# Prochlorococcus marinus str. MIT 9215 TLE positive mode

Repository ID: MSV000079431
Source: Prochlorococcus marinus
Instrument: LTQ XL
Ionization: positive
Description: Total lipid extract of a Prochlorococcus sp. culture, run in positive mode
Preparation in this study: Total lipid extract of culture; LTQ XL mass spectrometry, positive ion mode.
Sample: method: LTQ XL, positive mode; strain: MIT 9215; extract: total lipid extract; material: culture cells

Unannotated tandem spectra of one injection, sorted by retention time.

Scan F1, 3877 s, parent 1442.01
strong (>30%): 1377.8768 1395.2412 1414.9921 1416.4564
medium (5-30%): 1172.8533 1213.4517 1325.3228 1360.4883 1364.8647 1407.0719

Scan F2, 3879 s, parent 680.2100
strong (>30%): 663.4861
medium (5-30%): 542.8456 544.8480 564.7310 610.7148 612.7194 620.7061 622.6920 661.5085 662.7750

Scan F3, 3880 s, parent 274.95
strong (>30%): 149.0553
medium (5-30%): 126.9471 207.0233

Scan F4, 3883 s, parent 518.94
strong (>30%): 281.1374 503.0630
medium (5-30%): 298.7814
weak (<5%): 415.1189

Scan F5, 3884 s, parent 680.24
strong (>30%): 663.3919
medium (5-30%): 542.8294 544.7343 562.8651 610.7398 612.8013 620.8521 622.8810 632.5624 661.5135

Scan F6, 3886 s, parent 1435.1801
strong (>30%): 729.3364 895.1101 1299.8949 1383.9410 1387.8615 1399.8096 1402.3619
medium (5-30%): 1310.4813 1386.9275 1422.8475

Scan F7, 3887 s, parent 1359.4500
strong (>30%): 1141.5798 1166.3298 1202.9052 1264.6931 1281.5674 1285.1421 1291.5217 1312.9899 1323.4792 1327.7704

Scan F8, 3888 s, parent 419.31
strong (>30%): 127.0054 148.9727 274.8361 293.0351
medium (5-30%): 274.1001 282.8832 350.9382 351.8504 358.8570 360.9243

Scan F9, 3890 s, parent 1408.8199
strong (>30%): 822.9812 1327.3196 1339.6279 1352.2905 1371.6801 1372.6245 1374.9602 1379.2916 1380.4951 1389.4288

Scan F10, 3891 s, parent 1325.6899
strong (>30%): 1290.1127 1323.9469
medium (5-30%): 1091.7595 1188.2910 1258.9374 1266.1113 1305.6234 1306.9720 1307.8568 1310.2698

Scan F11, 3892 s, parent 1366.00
strong (>30%): 1204.2021 1242.8385 1249.3635 1304.3781 1306.9054 1319.4635 1328.7679 1332.4680 1335.1089 1341.5887

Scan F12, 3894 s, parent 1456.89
strong (>30%): 1388.9471 1394.9410 1434.8480 1437.3715
medium (5-30%): 1156.0817 1364.9502 1406.6982 1410.3177 1416.3558 1427.1356
